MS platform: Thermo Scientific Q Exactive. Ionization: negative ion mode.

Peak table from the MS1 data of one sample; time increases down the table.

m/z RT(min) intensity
329.153 6.82 6.7e4
783.338 6.82 6.2e4
535.656 6.83 1.0e5
798.676 6.83 8.3e4
194.057 6.83 7.5e4
407.323 6.83 6.9e4
490.989 6.83 6.0e4
732.664 6.84 8.7e4
427.321 6.84 7.8e4
489.990 6.85 8.8e4
757.502 6.85 7.1e4
495.662 6.86 1.0e5
919.007 6.86 9.6e4
94.965 6.86 8.4e4
946.671 6.86 6.8e4
731.500 6.86 6.2e4
801.006 6.86 7.8e4
946.508 6.87 1.1e5
942.512 6.87 1.1e5
906.255 6.87 9.2e4
928.340 6.87 8.8e4
932.258 6.87 7.8e4
142.919 6.87 7.5e4
85.029 6.87 6.0e4
200.050 6.87 5.9e4
918.009 6.87 1.1e5
839.669 6.87 8.9e4
327.984 6.87 6.6e4
763.341 6.88 9.2e4
500.655 6.88 9.1e4
626.992 6.88 8.3e4
759.499 6.88 6.4e4
105.046 6.88 6.3e4
904.259 6.88 1.2e5
916.011 6.88 8.8e4
590.657 6.88 8.4e4
929.762 6.88 7.9e4
944.676 6.89 1.3e5
979.012 6.89 7.7e4
358.462 6.89 6.3e4
676.001 6.89 7.8e4
976.683 6.89 7.3e4
889.509 6.89 7.1e4
929.009 6.89 6.7e4
497.326 6.89 6.2e4
821.004 6.90 1.3e5
785.334 6.90 1.0e5
802.338 6.90 6.8e4
620.003 6.90 8.2e4
483.986 6.91 1.0e5
267.090 6.91 8.7e4
549.331 6.91 8.2e4
747.005 6.91 7.8e4
840.334 6.91 7.7e4
552.992 6.91 8.1e4
729.503 6.91 8.1e4
448.650 6.91 6.8e4
890.508 6.92 1.2e5
892.505 6.92 1.1e5
112.914 6.92 6.9e4
327.984 6.92 6.7e4
929.262 6.93 7.1e4
135.045 6.93 6.0e4
980.344 6.95 1.1e5
446.321 6.95 6.8e4
822.334 6.95 6.7e4
676.002 6.95 8.6e4
904.758 6.96 1.1e5
141.021 6.96 5.8e4
241.030 6.96 2.9e5
243.046 6.96 1.6e5
389.655 6.96 6.8e4
243.027 6.97 1.1e5
222.010 6.97 6.6e4
265.075 6.97 2.2e5
785.335 6.97 9.8e4
889.011 6.97 8.4e4
756.503 6.97 7.1e4
384.982 6.97 5.9e4
501.653 6.99 3.1e5
821.669 6.99 1.2e5
893.007 6.99 1.0e5
902.763 6.99 6.9e4
819.673 6.99 1.9e5
946.506 6.99 1.8e5
499.324 6.99 1.6e5
143.029 6.99 9.6e4
549.332 6.99 6.8e4
144.870 7.00 2.9e5
128.892 7.00 2.5e5
905.259 7.00 1.0e5
798.676 7.00 9.2e4
780.343 7.00 8.1e4
171.103 7.00 7.7e4
100.004 7.00 2.4e5
918.009 7.00 1.4e5
412.649 7.00 9.4e4
759.500 7.00 7.0e4
839.004 7.01 3.9e5
588.660 7.01 3.2e5
